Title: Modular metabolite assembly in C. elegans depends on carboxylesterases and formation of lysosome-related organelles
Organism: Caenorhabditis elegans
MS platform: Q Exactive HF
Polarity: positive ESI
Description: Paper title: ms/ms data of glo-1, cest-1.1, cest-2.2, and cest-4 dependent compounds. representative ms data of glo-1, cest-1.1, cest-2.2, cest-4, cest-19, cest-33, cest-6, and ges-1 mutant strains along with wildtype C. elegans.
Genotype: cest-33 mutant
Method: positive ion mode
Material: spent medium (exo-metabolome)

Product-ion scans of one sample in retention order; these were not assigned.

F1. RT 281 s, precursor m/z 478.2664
{100.0713, 47}
{146.0713, 38}
{171.1492, 16}
{200.1183, 40}
{316.2133, 100}
{478.2660, 6}

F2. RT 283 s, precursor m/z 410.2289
{69.0701, 4}
{84.0795, 3}
{86.0951, 100}
{216.1495, 75}
{410.2284, 14}

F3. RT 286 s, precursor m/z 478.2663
{100.0713, 51}
{146.0713, 40}
{171.1492, 17}
{200.1182, 41}
{298.2025, 3}
{316.2133, 100}
{478.2658, 6}

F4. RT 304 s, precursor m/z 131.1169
{71.9294, 76}
{72.0445, 5}
{72.0809, 27}
{72.9372, 22}
{89.9373, 100}
{90.9450, 7}
{107.9457, 71}
{114.0880, 24}
{125.9592, 36}
{131.1169, 3}

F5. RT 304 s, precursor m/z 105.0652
{53.0390, 7}
{79.0543, 33}
{95.0456, 5}
{103.0489, 24}
{105.0653, 100}

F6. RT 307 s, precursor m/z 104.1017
{53.0390, 2}
{54.0424, 1}
{58.0655, 22}
{60.0811, 26}
{78.0464, 1}
{78.9971, 2}
{79.0542, 3}
{96.0489, 1}
{97.0034, 4}
{104.1016, 100}

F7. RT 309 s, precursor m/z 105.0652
{53.0390, 8}
{77.0387, 1}
{79.0543, 32}
{81.0330, 1}
{95.0457, 5}
{103.0490, 23}
{105.0653, 100}

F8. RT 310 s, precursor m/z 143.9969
{58.9430, 8}
{84.0796, 53}
{84.9584, 14}
{85.0272, 6}
{85.0636, 100}
{98.0557, 7}
{98.0670, 5}
{102.0861, 8}
{116.9685, 44}
{132.9659, 6}

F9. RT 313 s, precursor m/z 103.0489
{53.0390, 18}
{56.9651, 3}
{71.9520, 3}
{77.0387, 2}
{81.0329, 2}
{84.9585, 47}
{85.0271, 3}
{86.0952, 6}
{95.0456, 13}
{103.0489, 100}

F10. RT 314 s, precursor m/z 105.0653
{53.0390, 8}
{79.0542, 32}
{95.0456, 5}
{103.0489, 25}
{105.0653, 100}

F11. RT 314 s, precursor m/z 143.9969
{58.9430, 5}
{84.0796, 53}
{84.9585, 11}
{85.0636, 100}
{88.0738, 4}
{98.0670, 8}
{102.0862, 12}
{114.9528, 6}
{116.9685, 34}
{117.9762, 6}

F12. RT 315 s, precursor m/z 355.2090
{72.0445, 4}
{100.0713, 100}
{164.0819, 9}
{171.1492, 5}
{198.1601, 7}
{207.0876, 8}
{323.1827, 35}
{355.2089, 41}

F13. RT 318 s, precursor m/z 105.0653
{53.0390, 8}
{79.0542, 31}
{95.0457, 5}
{103.0489, 22}
{105.0653, 100}

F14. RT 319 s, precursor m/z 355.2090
{72.0445, 5}
{100.0712, 100}
{164.0818, 9}
{171.1491, 4}
{198.1600, 6}
{207.0875, 8}
{323.1826, 36}
{355.2087, 41}

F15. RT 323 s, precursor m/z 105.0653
{53.0390, 7}
{79.0542, 33}
{95.0456, 6}
{103.0489, 24}
{105.0653, 100}

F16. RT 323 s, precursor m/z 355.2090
{72.0445, 5}
{100.0713, 100}
{164.0819, 9}
{171.1491, 5}
{198.1600, 6}
{207.0876, 7}
{323.1826, 37}
{355.2088, 40}

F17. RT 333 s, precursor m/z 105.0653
{53.0390, 9}
{79.0543, 33}
{95.0457, 6}
{103.0489, 23}
{105.0653, 100}

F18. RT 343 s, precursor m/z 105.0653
{53.0390, 9}
{61.0845, 1}
{79.0543, 33}
{95.0457, 7}
{103.0490, 22}
{105.0653, 100}

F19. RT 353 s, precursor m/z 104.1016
{58.0655, 21}
{60.0811, 27}
{62.9294, 1}
{78.9971, 2}
{97.0034, 4}
{104.1017, 100}

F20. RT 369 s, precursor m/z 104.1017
{58.0655, 22}
{59.0733, 1}
{60.0811, 25}
{60.9868, 1}
{62.9293, 1}
{78.9971, 2}
{97.0034, 5}
{98.9990, 1}
{104.1017, 100}

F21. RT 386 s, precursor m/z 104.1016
{58.0655, 20}
{60.0811, 26}
{78.9971, 2}
{97.0034, 4}
{104.1017, 100}

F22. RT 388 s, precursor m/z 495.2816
{100.0713, 100}
{171.1492, 80}
{301.2023, 21}
{463.2551, 3}
{495.2812, 4}

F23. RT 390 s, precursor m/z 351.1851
{81.0441, 4}
{90.9740, 6}
{122.0686, 30}
{126.0354, 7}
{156.0477, 11}
{170.0634, 4}
{212.1103, 100}
{230.1209, 91}

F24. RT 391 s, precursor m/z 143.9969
{58.9430, 6}
{69.0700, 4}
{84.0796, 7}
{84.9584, 30}
{85.0272, 5}
{85.0636, 5}
{88.0737, 4}
{98.0670, 100}
{114.9528, 6}
{116.9685, 33}

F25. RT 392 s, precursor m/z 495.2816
{100.0713, 100}
{169.1336, 3}
{171.1492, 91}
{301.2024, 25}
{495.2812, 5}

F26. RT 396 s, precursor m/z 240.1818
{70.0653, 100}
{112.0828, 57}
{240.1818, 20}

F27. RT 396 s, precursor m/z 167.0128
{70.0653, 4}
{72.0809, 9}
{84.0796, 3}
{84.9585, 100}
{100.0713, 6}
{102.9650, 10}
{108.0396, 12}
{125.9845, 3}
{150.0914, 10}

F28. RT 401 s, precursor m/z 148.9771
{54.9180, 15}
{60.0799, 17}
{93.0301, 31}
{93.0665, 32}
{107.9013, 19}
{121.0257, 100}
{121.0733, 39}
{132.0433, 68}

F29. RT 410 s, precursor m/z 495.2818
{100.0713, 100}
{171.1492, 82}
{301.2023, 22}
{495.2811, 4}

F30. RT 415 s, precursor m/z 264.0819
{62.9820, 1}
{86.0952, 1}
{134.0179, 36}
{152.0299, 3}
{162.0137, 2}
{190.0088, 6}
{192.0611, 2}
{216.0608, 14}
{246.0714, 27}
{264.0820, 100}

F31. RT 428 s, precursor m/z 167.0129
{84.9585, 100}
{94.0253, 3}
{97.0242, 4}
{102.9650, 8}
{113.0556, 7}
{122.0210, 7}
{125.0216, 6}
{125.9844, 4}
{140.0343, 69}

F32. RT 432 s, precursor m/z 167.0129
{84.9585, 100}
{102.9650, 9}
{125.9844, 5}
{140.0343, 26}

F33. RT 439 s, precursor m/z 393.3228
{69.0701, 6}
{84.0796, 3}
{86.0952, 56}
{95.0569, 7}
{100.0713, 3}
{205.1336, 13}
{223.1441, 15}
{231.1321, 4}
{308.2333, 14}
{393.3224, 100}

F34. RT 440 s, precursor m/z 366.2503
{72.0446, 2}
{72.0809, 4}
{84.0796, 4}
{85.0748, 5}
{114.0881, 9}
{140.0819, 33}
{211.1553, 3}
{253.1660, 49}
{366.2502, 100}

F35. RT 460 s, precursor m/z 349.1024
{70.0653, 3}
{120.9635, 3}
{139.0730, 15}
{153.0522, 12}
{233.0186, 100}

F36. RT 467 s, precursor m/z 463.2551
{70.0653, 15}
{112.0716, 7}
{112.1080, 4}
{114.0881, 6}
{133.0751, 3}
{145.0761, 8}
{171.1492, 15}
{190.1339, 8}
{301.2024, 100}
{463.2551, 24}

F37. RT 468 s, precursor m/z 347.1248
{86.0952, 3}
{139.0842, 74}
{175.0866, 3}
{196.0944, 16}
{202.0975, 4}
{216.1132, 3}
{217.1910, 5}
{267.1314, 6}
{304.1292, 16}
{347.1248, 100}

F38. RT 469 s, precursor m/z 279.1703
{70.0653, 4}
{72.0809, 8}
{84.0796, 66}
{114.0881, 45}
{137.0459, 7}
{143.1180, 100}
{279.1704, 47}

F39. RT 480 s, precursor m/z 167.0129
{84.9585, 100}
{102.9650, 7}
{121.0734, 39}
{122.0812, 5}
{125.9845, 5}
{149.0710, 23}

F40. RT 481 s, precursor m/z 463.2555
{70.0653, 3}
{100.0713, 100}
{110.0924, 21}
{169.1336, 5}
{171.1492, 67}
{301.2024, 53}
{463.2549, 32}

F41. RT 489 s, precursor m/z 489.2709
{130.0642, 100}
{198.1601, 14}
{292.1179, 26}
{489.2704, 6}

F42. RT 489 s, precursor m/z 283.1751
{70.0653, 4}
{72.0809, 4}
{84.0796, 8}
{86.0952, 12}
{89.0577, 100}
{100.0713, 5}
{133.0850, 39}
{177.1120, 6}
{239.1007, 4}
{283.1761, 8}

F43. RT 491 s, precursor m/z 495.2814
{85.0748, 7}
{114.0880, 5}
{118.0617, 10}
{134.0591, 12}
{146.0601, 10}
{162.0549, 3}
{198.1601, 100}
{266.1023, 16}
{298.1285, 6}

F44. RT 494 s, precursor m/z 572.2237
{85.0272, 3}
{131.0594, 94}
{221.1073, 27}
{248.1182, 7}
{263.1178, 5}
{383.1601, 5}
{410.1711, 100}
{572.2236, 14}

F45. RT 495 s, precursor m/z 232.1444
{69.0701, 6}
{86.0951, 100}
{147.0553, 19}
{215.1179, 4}
{232.1444, 20}

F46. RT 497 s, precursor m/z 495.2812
{84.0796, 5}
{85.0748, 8}
{114.0880, 5}
{118.0617, 10}
{134.0591, 13}
{146.0601, 10}
{198.1601, 100}
{200.1757, 4}
{266.1023, 16}
{298.1286, 8}

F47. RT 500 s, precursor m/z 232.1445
{69.0700, 5}
{86.0951, 100}
{147.0553, 17}
{215.1179, 5}
{232.1444, 21}

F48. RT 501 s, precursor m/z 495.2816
{85.0748, 8}
{114.0881, 5}
{118.0617, 10}
{134.0591, 11}
{146.0601, 11}
{173.0486, 4}
{198.1602, 100}
{266.1023, 15}
{298.1285, 7}
{449.1605, 8}

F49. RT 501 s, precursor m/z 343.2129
{70.0653, 5}
{72.0809, 6}
{85.0748, 6}
{114.0881, 10}
{183.0917, 4}
{198.1601, 9}
{211.1104, 43}
{212.1182, 12}
{325.2024, 100}
{343.2130, 38}

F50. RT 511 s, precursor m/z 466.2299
{70.0653, 5}
{84.0795, 4}
{86.0951, 15}
{110.0672, 100}
{218.9341, 5}
{235.1188, 9}
{253.1293, 7}
{264.1681, 5}
{272.1755, 4}
{351.1661, 18}

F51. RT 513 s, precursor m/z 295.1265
{84.0796, 7}
{86.0952, 5}
{102.0861, 16}
{134.0802, 12}
{136.0618, 72}
{162.0410, 35}
{163.0841, 100}
{164.0680, 5}
{182.0788, 60}
{295.1264, 95}

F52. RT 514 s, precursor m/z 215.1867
{82.0281, 5}
{86.0588, 19}
{100.0349, 6}
{128.0800, 60}
{155.0273, 10}
{156.1383, 100}
{183.0223, 16}
{215.1867, 46}

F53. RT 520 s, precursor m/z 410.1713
{131.0594, 100}
{221.1073, 25}
{248.1181, 6}
{263.1178, 6}
{383.1600, 6}
{410.1710, 50}

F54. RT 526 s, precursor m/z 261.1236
{70.0653, 91}
{84.9585, 12}
{98.0558, 31}
{107.0445, 43}
{136.0758, 97}
{154.0737, 9}
{155.0815, 20}
{233.1285, 9}
{237.9084, 30}
{261.1235, 100}

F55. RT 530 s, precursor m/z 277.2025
{86.0952, 33}
{107.0444, 39}
{114.0880, 9}
{136.0757, 100}
{164.1183, 14}
{171.1128, 17}
{204.1383, 9}
{218.1652, 16}
{249.1598, 13}
{277.2023, 81}

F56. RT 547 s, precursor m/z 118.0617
{58.0655, 4}
{59.0733, 4}
{62.0824, 2}
{91.0516, 20}
{100.1076, 1}
{118.0617, 100}

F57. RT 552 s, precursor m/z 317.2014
{69.0701, 8}
{84.0796, 3}
{86.0952, 100}
{155.0704, 4}
{232.1122, 43}
{317.2014, 31}

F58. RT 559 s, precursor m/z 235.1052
{72.0809, 8}
{105.0289, 38}
{110.0673, 2}
{113.1031, 3}
{114.0880, 9}
{121.0621, 1}
{124.0627, 1}
{176.1070, 10}
{193.1336, 6}
{235.1052, 100}

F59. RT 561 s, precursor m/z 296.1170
{56.9652, 16}
{129.0204, 7}
{197.0897, 6}
{211.1005, 6}
{229.1110, 5}
{237.0798, 6}
{255.0903, 42}
{273.1009, 100}
{291.1116, 7}
{296.1172, 7}

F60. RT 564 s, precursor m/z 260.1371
{84.0796, 4}
{118.0616, 5}
{145.0760, 18}
{155.0604, 13}
{183.0553, 10}
{187.0865, 6}
{214.2165, 4}
{215.0816, 44}
{228.1132, 10}
{260.1371, 100}

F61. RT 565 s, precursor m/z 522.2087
{81.0693, 15}
{84.0432, 5}
{102.0497, 5}
{109.0608, 11}
{120.0418, 100}
{121.0257, 5}
{168.0655, 5}
{214.0709, 12}
{246.1125, 95}
{259.0925, 15}

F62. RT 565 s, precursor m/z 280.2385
{85.0272, 10}
{114.0880, 4}
{118.0616, 100}
{130.0642, 4}
{160.0757, 5}
{167.1543, 10}
{280.2384, 24}

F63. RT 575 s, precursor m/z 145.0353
{78.9971, 4}
{84.9585, 8}
{86.0952, 38}
{97.0033, 6}
{105.0653, 5}
{117.0664, 4}
{121.9634, 19}
{122.0166, 100}
{128.1051, 14}
{145.0354, 8}

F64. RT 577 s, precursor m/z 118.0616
{53.0390, 3}
{58.0655, 31}
{59.0733, 33}
{62.0746, 1}
{72.0809, 2}
{91.0516, 18}
{95.0456, 2}
{100.1077, 4}
{118.0617, 100}

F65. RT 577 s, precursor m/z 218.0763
{62.9820, 40}
{174.0865, 100}
{192.0970, 62}
{218.0763, 92}

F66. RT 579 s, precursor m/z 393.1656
{81.0693, 17}
{109.0608, 12}
{120.0418, 97}
{121.0258, 4}
{246.1125, 100}

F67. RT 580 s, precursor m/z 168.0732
{56.9651, 50}
{71.0856, 22}
{84.9584, 100}
{85.9617, 22}
{97.9870, 75}
{115.9985, 44}
{134.0114, 15}
{136.0519, 27}
{145.0571, 68}
{159.9917, 23}

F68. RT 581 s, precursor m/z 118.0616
{53.0390, 3}
{58.0655, 33}
{59.0733, 41}
{62.0739, 1}
{72.0809, 4}
{91.0516, 17}
{95.0457, 2}
{100.1077, 5}
{118.0617, 100}

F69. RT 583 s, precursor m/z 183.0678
{56.9651, 11}
{72.9372, 12}
{91.0515, 7}
{113.9603, 26}
{129.0497, 15}
{138.0570, 19}
{141.9586, 10}
{151.0466, 10}
{160.0518, 100}
{169.0571, 27}

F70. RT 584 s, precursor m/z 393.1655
{81.0693, 15}
{84.0795, 3}
{86.0951, 4}
{109.0608, 11}
{120.0417, 86}
{121.0257, 4}
{246.1124, 100}

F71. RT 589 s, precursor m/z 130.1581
{57.0702, 4}
{58.0097, 2}
{60.0447, 26}
{70.0031, 1}
{71.0857, 5}
{85.1000, 1}
{88.9506, 1}
{92.0541, 1}
{124.8955, 1}
{130.1581, 100}

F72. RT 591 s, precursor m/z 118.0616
{53.0390, 4}
{58.0655, 45}
{59.0733, 50}
{72.0809, 4}
{76.9330, 2}
{91.0516, 19}
{95.0456, 3}
{100.1077, 6}
{118.0617, 100}

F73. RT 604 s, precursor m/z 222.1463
{105.0653, 46}
{204.1019, 22}
{222.1464, 100}

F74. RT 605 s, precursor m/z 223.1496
{105.0653, 39}
{106.0686, 72}
{120.0781, 4}
{123.0970, 2}
{205.1052, 48}
{223.1497, 100}

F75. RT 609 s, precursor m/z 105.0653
{53.0390, 8}
{77.0386, 1}
{79.0542, 32}
{95.0456, 5}
{103.0489, 22}
{105.0653, 100}

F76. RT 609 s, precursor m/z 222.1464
{100.0348, 3}
{105.0653, 95}
{122.0937, 3}
{194.1540, 4}
{204.1020, 45}
{222.1464, 100}

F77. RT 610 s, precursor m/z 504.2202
{172.0868, 2}
{176.0682, 2}
{216.0766, 1}
{243.0876, 9}
{246.0549, 1}
{251.1253, 4}
{271.0662, 1}
{276.0842, 10}
{317.0558, 2}
{504.2202, 100}

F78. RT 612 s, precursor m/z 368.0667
{56.9651, 11}
{84.9584, 68}
{246.0550, 13}
{258.0549, 10}
{276.0656, 11}
{317.0557, 22}
{327.0399, 52}
{335.0661, 15}
{345.0505, 100}
{368.0666, 12}

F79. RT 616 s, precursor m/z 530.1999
{170.0212, 6}
{332.0739, 30}
{486.2096, 10}
{530.1994, 100}

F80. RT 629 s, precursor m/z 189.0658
{120.0418, 7}
{129.0428, 85}
{157.0760, 3}
{161.0709, 37}
{175.0502, 4}
{189.0658, 100}

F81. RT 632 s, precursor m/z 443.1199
{84.0796, 5}
{124.9504, 7}
{136.0618, 42}
{151.0730, 12}
{185.0486, 4}
{203.0590, 5}
{237.0047, 8}
{253.0359, 18}
{313.1621, 100}
{397.1145, 77}

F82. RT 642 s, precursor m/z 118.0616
{53.0390, 4}
{58.0655, 34}
{59.0733, 38}
{62.0743, 2}
{72.0809, 3}
{76.9330, 1}
{91.0516, 17}
{95.0456, 2}
{100.1076, 5}
{118.0617, 100}

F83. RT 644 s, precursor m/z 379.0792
{125.0667, 4}
{139.0842, 20}
{170.0484, 25}
{171.0562, 100}
{196.0943, 9}
{267.1314, 10}
{299.1035, 10}
{332.0833, 22}
{379.0789, 79}

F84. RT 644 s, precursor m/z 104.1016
{58.0655, 15}
{60.0811, 26}
{104.1016, 100}

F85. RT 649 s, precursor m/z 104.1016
{58.0655, 13}
{60.0811, 25}
{104.1016, 100}

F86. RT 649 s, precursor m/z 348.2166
{67.0544, 3}
{71.0857, 15}
{93.0665, 6}
{99.0761, 11}
{111.0764, 4}
{124.0375, 100}
{151.1118, 5}
{310.1989, 3}
{348.2147, 13}

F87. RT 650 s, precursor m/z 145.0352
{62.9293, 10}
{69.0700, 5}
{78.9970, 5}
{84.9584, 5}
{86.0952, 35}
{97.0033, 7}
{121.9635, 33}
{122.0165, 100}
{128.1051, 9}
{145.0352, 9}

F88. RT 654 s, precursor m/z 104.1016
{58.0655, 14}
{60.0811, 26}
{97.0034, 1}
{104.1016, 100}

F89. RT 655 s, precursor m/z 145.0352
{62.9294, 7}
{78.9971, 7}
{84.9585, 5}
{86.0952, 40}
{105.0652, 5}
{117.0664, 6}
{121.9635, 33}
{122.0166, 100}
{128.1052, 14}
{145.0353, 7}

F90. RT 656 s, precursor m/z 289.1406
{62.9820, 28}
{85.0272, 7}
{90.9740, 100}
{95.0821, 8}
{135.1158, 4}
{137.0459, 11}
{220.9346, 25}
{229.1176, 11}
{289.1400, 89}

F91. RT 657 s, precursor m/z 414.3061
{59.0495, 25}
{87.0422, 8}
{89.0578, 100}
{103.0701, 4}
{129.0891, 4}
{147.1016, 36}
{205.1435, 10}

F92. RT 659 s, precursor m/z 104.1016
{58.0655, 12}
{60.0811, 25}
{104.1016, 100}

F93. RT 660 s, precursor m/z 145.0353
{62.9294, 9}
{69.0700, 5}
{84.9585, 4}
{86.0952, 30}
{97.0034, 5}
{121.9636, 28}
{122.0166, 100}
{128.1052, 11}
{130.0766, 4}
{145.0354, 8}

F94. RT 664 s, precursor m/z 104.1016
{58.0655, 15}
{60.0811, 26}
{104.1016, 100}

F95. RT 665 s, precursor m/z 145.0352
{62.9294, 11}
{78.9971, 5}
{84.9585, 5}
{86.0952, 31}
{97.0034, 6}
{105.0654, 5}
{121.9635, 36}
{122.0166, 100}
{128.1051, 11}
{145.0352, 8}

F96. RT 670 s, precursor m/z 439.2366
{56.9651, 19}
{221.0849, 6}
{239.0955, 63}
{257.1060, 100}
{262.1114, 3}
{275.1165, 32}
{280.1219, 7}
{439.2368, 11}

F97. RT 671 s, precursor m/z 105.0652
{53.0390, 6}
{79.0543, 27}
{95.0457, 4}
{103.0490, 19}
{105.0653, 100}

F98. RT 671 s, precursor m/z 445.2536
{81.0693, 9}
{95.0821, 5}
{105.0653, 4}
{123.1141, 7}
{147.1169, 7}
{245.1125, 100}
{261.1278, 4}
{263.1234, 12}
{407.2372, 17}
{425.2479, 9}

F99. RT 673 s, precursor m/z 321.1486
{56.9651, 27}
{71.9520, 5}
{92.0549, 4}
{120.0781, 4}
{239.0954, 59}
{257.1058, 100}
{257.1646, 4}
{262.1115, 4}
{275.1164, 30}
{280.1219, 14}

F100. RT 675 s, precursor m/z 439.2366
{56.9651, 24}
{71.9520, 4}
{72.9598, 3}
{221.0849, 5}
{239.0954, 60}
{257.1059, 100}
{262.1115, 3}
{275.1164, 31}
{280.1220, 8}
{439.2365, 16}

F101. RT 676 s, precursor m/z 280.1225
{56.9652, 47}
{71.9520, 7}
{72.9598, 5}
{118.0617, 48}
{221.0851, 6}
{239.0955, 75}
{257.1060, 100}
{262.1119, 4}
{275.1166, 29}
{280.1224, 8}

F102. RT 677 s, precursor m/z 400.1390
{85.0272, 7}
{118.0617, 85}
{121.0258, 100}
{130.0642, 6}
{139.0390, 8}
{160.0757, 10}
{226.0861, 10}

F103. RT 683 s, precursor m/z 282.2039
{62.0604, 5}
{120.0418, 4}
{164.0164, 4}
{165.0198, 6}
{232.0952, 2}
{234.1105, 4}
{259.0834, 2}
{264.0673, 4}
{265.0750, 19}
{282.2040, 100}

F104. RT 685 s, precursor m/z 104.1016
{58.0655, 15}
{60.0811, 28}
{104.1016, 100}

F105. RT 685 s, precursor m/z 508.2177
{86.0952, 6}
{111.0036, 11}
{120.0418, 100}
{138.0550, 15}
{167.1066, 6}
{185.1172, 6}
{209.1172, 89}
{227.1277, 22}
{282.0970, 8}
{508.2247, 7}

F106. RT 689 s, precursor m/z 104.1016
{58.0655, 12}
{60.0811, 27}
{104.1016, 100}

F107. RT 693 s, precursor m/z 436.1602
{120.0418, 100}
{138.0550, 13}
{155.0703, 41}
{255.0904, 8}
{256.0937, 5}
{264.0867, 3}
{273.1008, 3}
{282.0972, 4}

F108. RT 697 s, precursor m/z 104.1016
{58.0655, 12}
{60.0811, 28}
{104.1016, 100}

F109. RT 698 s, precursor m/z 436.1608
{62.9820, 51}
{90.9740, 29}
{119.0054, 12}
{120.0418, 27}
{155.0701, 13}
{163.0341, 21}
{191.0290, 16}
{205.0447, 33}
{206.0189, 100}
{275.0865, 84}

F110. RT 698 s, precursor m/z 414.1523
{118.0617, 5}
{135.0407, 11}
{141.0523, 66}
{144.0445, 32}
{162.0549, 5}
{253.1046, 14}
{274.1072, 3}
{296.0894, 42}
{314.0998, 6}
{414.1523, 100}

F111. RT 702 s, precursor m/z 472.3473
{57.0339, 4}
{59.0495, 25}
{64.9777, 3}
{87.0422, 7}
{89.0578, 100}
{103.0701, 4}
{117.0876, 4}
{129.0891, 4}
{147.1016, 39}
{205.1434, 11}

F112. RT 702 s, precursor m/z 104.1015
{58.0655, 10}
{60.0811, 26}
{104.1016, 100}

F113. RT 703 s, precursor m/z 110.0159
{67.0545, 4}
{68.0578, 3}
{77.9988, 15}
{82.0645, 7}
{87.0021, 100}
{92.0467, 3}
{96.0058, 14}
{110.0160, 6}

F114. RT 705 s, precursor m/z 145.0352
{62.9293, 10}
{86.0951, 26}
{97.0034, 8}
{105.0653, 8}
{117.0664, 10}
{121.9635, 38}
{122.0165, 100}
{128.1051, 10}
{130.0768, 7}
{145.0353, 13}

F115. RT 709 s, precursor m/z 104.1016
{58.0655, 13}
{60.0811, 25}
{104.1016, 100}

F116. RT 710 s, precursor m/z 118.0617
{53.0390, 9}
{58.0655, 86}
{59.0733, 100}
{62.0747, 7}
{72.0809, 9}
{91.0516, 9}
{95.0457, 6}
{100.1077, 16}
{118.0617, 74}

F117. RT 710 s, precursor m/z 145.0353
{62.9293, 11}
{86.0951, 28}
{97.0033, 7}
{105.0653, 5}
{117.0664, 7}
{121.9635, 36}
{122.0166, 100}
{128.1051, 10}
{130.0768, 6}
{145.0352, 8}

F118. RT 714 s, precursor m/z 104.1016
{58.0655, 12}
{60.0811, 23}
{104.1016, 100}
